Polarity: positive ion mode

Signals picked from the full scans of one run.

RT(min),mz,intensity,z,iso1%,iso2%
15.74,243.884,3.3e1,-,-,-
15.74,533.489,2.7e1,-,-,-
15.74,103.959,2.4e1,-,-,-
15.74,472.476,2.0e1,-,-,-
15.74,573.383,1.7e1,-,-,-
15.74,162.905,1.3e1,-,-,-
15.75,539.528,6.1e1,-,-,-
15.75,563.534,5.9e1,-,-,-
15.75,505.251,4.8e1,-,-,-
15.75,427.316,3.0e1,-,-,-
15.75,468.455,2.8e1,-,-,-
15.75,115.966,2.7e1,-,-,-
15.75,265.958,1.9e1,-,-,-
15.75,482.463,4.9e1,-,-,-
15.75,587.531,3.7e1,-,-,-
15.75,584.495,2.2e1,-,-,-
15.75,531.364,1.5e1,-,-,-
15.75,502.442,1.4e1,-,-,-
15.76,655.613,2.5e1,-,-,-
15.77,638.633,6.7e1,-,-,-
15.77,520.477,6.0e1,-,-,-
15.77,555.563,5.0e1,-,-,-
15.77,507.266,4.4e1,-,-,-
15.77,663.650,4.1e1,-,-,-
15.77,615.556,3.5e1,-,-,-
15.77,740.703,1.6e1,-,-,-
15.77,485.479,1.5e1,-,-,-
15.77,284.899,1.3e1,-,-,-
15.77,112.108,1.3e1,-,-,-
15.78,512.512,6.9e1,1,51,-
15.78,600.539,6.3e1,-,-,-
15.78,621.602,5.9e1,-,-,-
15.78,605.577,5.7e1,-,-,-
15.78,623.631,4.9e1,-,-,-
15.79,551.525,6.5e1,-,-,-
15.79,226.953,5.2e1,-,-,-
15.79,506.470,4.7e1,-,-,-
15.79,601.542,4.7e1,-,-,-
15.79,157.084,4.6e1,-,-,-
15.79,589.535,4.2e1,-,-,-
15.79,223.985,3.4e1,-,-,-
15.79,653.657,2.4e1,-,-,-
15.79,770.708,1.9e1,-,-,-
15.79,613.638,1.8e1,-,-,-
15.79,502.436,1.5e1,-,-,-
15.79,101.968,1.2e1,-,-,-
15.80,567.564,7.1e1,-,-,-
15.80,553.547,7.1e1,-,-,-
15.80,600.550,5.8e1,-,-,-
15.80,523.499,4.2e1,-,-,-
15.80,182.964,4.1e1,-,-,-
15.80,714.680,2.7e1,-,-,-
15.80,697.612,1.7e1,-,-,-
15.80,112.517,4.0e1,-,-,-
15.80,186.978,3.2e1,-,-,-
15.80,427.327,3.1e1,-,-,-
15.80,529.239,1.7e1,-,-,-
15.81,546.497,7.1e1,-,-,-
15.81,686.651,5.3e1,-,-,-
15.81,482.459,4.7e1,1,43,-
15.81,665.663,4.2e1,-,-,-
15.81,544.483,3.5e1,-,-,-
15.81,643.582,2.9e1,-,-,-
15.81,165.989,2.1e1,-,-,-
15.81,102.083,1.5e1,-,-,-
15.82,551.537,5.7e1,-,-,-
15.82,656.604,5.4e1,-,-,-
15.82,498.494,5.3e1,-,-,-
15.82,617.572,5.2e1,-,-,-
15.82,671.615,2.7e1,-,-,-
15.82,683.644,1.9e1,-,-,-
15.82,110.017,1.4e1,-,-,-
15.82,479.442,1.3e1,-,-,-
15.83,674.644,5.6e1,-,-,-
15.83,678.672,5.1e1,-,-,-
15.83,645.611,3.9e1,-,-,-
15.83,575.529,3.2e1,-,-,-
15.83,472.489,1.6e1,-,-,-
15.84,520.483,7.3e1,-,-,-
15.84,690.680,5.3e1,-,-,-
15.84,702.684,4.4e1,-,-,-
15.84,598.514,3.2e1,-,-,-
15.84,529.361,3.0e1,-,-,-
15.84,734.735,2.3e1,-,-,-
15.85,628.573,6.2e1,1,54,-
15.85,625.638,5.2e1,-,-,-
15.85,549.524,4.8e1,-,-,-
15.85,519.457,1.8e1,-,-,-
15.85,469.454,1.5e1,-,-,-
15.85,585.623,1.3e1,-,-,-
15.85,508.259,1.0e1,-,-,-
15.85,581.579,6.9e1,-,-,-
15.85,614.552,6.7e1,-,-,-
15.85,567.568,5.7e1,-,-,-
15.85,652.659,5.5e1,-,-,-
15.85,561.513,4.2e1,-,-,-
15.85,659.618,4.2e1,-,-,-
15.85,186.981,3.2e1,-,-,-
15.85,612.637,2.7e1,-,-,-
15.85,699.661,2.4e1,-,-,-
15.85,693.692,2.0e1,-,-,-
15.85,695.715,1.2e1,-,-,-
15.86,644.607,7.3e1,-,-,-
15.86,684.634,3.8e1,-,-,-
15.86,736.704,1.8e1,-,-,-
15.86,165.992,1.7e1,-,-,-
15.86,136.019,1.5e1,-,-,-
15.86,369.302,1.4e1,-,-,-
15.87,523.505,4.1e1,-,-,-
15.87,484.473,3.6e1,-,-,-
15.87,468.445,3.2e1,-,-,-
15.87,655.582,3.1e1,-,-,-
15.87,243.884,3.0e1,-,-,-
15.87,732.705,2.4e1,-,-,-
15.87,683.630,2.1e1,-,-,-
15.87,393.303,1.5e1,-,-,-
15.88,630.586,7.1e1,-,-,-
15.88,563.524,6.2e1,-,-,-
15.88,539.528,5.1e1,-,-,-
15.88,572.514,4.7e1,-,-,-
15.88,182.961,3.9e1,-,-,-
15.88,535.494,3.8e1,-,-,-
15.88,223.985,2.5e1,-,-,-
15.88,707.715,2.1e1,-,-,-
15.88,685.424,1.1e1,-,-,-
15.89,157.083,5.1e1,-,-,-
15.89,558.493,5.1e1,-,-,-
15.89,598.617,4.7e1,-,-,-
15.89,589.543,4.7e1,-,-,-
15.89,537.523,4.5e1,-,-,-
15.89,639.657,3.5e1,-,-,-
15.89,492.450,3.1e1,-,-,-
15.89,732.717,2.8e1,-,-,-
15.89,516.451,1.9e1,-,-,-
15.89,355.280,1.6e1,-,-,-
15.90,570.580,4.2e1,-,-,-
15.90,675.646,3.8e1,-,-,-
15.90,706.721,3.5e1,-,-,-
15.90,710.655,2.4e1,-,-,-
15.90,559.505,2.2e1,-,-,-
15.90,517.437,1.7e1,-,-,-
15.91,549.521,4.6e1,-,-,-
15.91,617.578,4.1e1,-,-,-
15.91,573.513,3.7e1,-,-,-
15.91,509.485,3.4e1,-,-,-
15.91,729.676,1.5e1,-,-,-
15.91,512.516,7.0e1,1,46,-
15.91,565.544,6.7e1,-,-,-
15.91,546.498,6.4e1,-,-,-
15.91,609.603,6.1e1,-,-,-
15.91,674.654,5.5e1,-,-,-
15.91,631.581,4.8e1,-,-,-
15.91,656.601,4.6e1,-,-,-
15.91,764.671,1.5e1,-,-,-
15.91,114.016,1.3e1,-,-,-
15.91,438.402,1.3e1,-,-,-
15.92,551.527,6.0e1,-,-,-
15.92,595.600,5.7e1,-,-,-
15.92,498.495,4.9e1,-,-,-
15.92,597.608,4.3e1,-,-,-
15.92,694.699,4.3e1,-,-,-
15.92,504.450,3.2e1,-,-,-
15.92,627.555,2.4e1,-,-,-
15.92,138.975,1.7e1,-,-,-
15.93,563.532,5.5e1,-,-,-
15.93,670.616,5.0e1,-,-,-
15.93,586.526,4.9e1,-,-,-
15.93,146.978,3.2e1,-,-,-
15.93,792.757,1.3e1,-,-,-
15.94,577.550,6.3e1,-,-,-
15.94,716.696,5.0e1,-,-,-
15.94,649.640,4.7e1,-,-,-
15.94,265.962,2.8e1,-,-,-
15.94,341.254,1.7e1,-,-,-
15.95,638.653,6.9e1,-,-,-
15.95,672.635,6.2e1,-,-,-
15.95,143.961,5.3e1,-,-,-
15.95,645.603,4.2e1,-,-,-
15.95,397.288,3.9e1,-,-,-
15.95,583.604,3.7e1,-,-,-
15.95,714.683,3.3e1,-,-,-
15.95,742.716,2.2e1,-,-,-
15.95,760.736,2.1e1,-,-,-
15.96,591.569,6.2e1,-,-,-
15.96,441.320,5.9e1,1,32,-
15.96,547.499,4.0e1,-,-,-
15.96,689.653,3.7e1,-,-,-
15.96,430.908,3.4e1,-,-,-
15.96,687.648,3.2e1,-,-,-
15.96,744.728,2.4e1,-,-,-
15.96,143.071,1.8e1,-,-,-
15.96,488.400,1.7e1,-,-,-
15.96,508.483,6.6e1,-,-,-
15.96,642.593,6.1e1,-,-,-
15.96,569.579,5.3e1,-,-,-
15.96,535.492,4.2e1,-,-,-
15.96,141.988,3.7e1,-,-,-
15.96,685.634,3.3e1,-,-,-
15.96,513.524,3.2e1,-,-,-
15.96,454.432,1.9e1,-,-,-
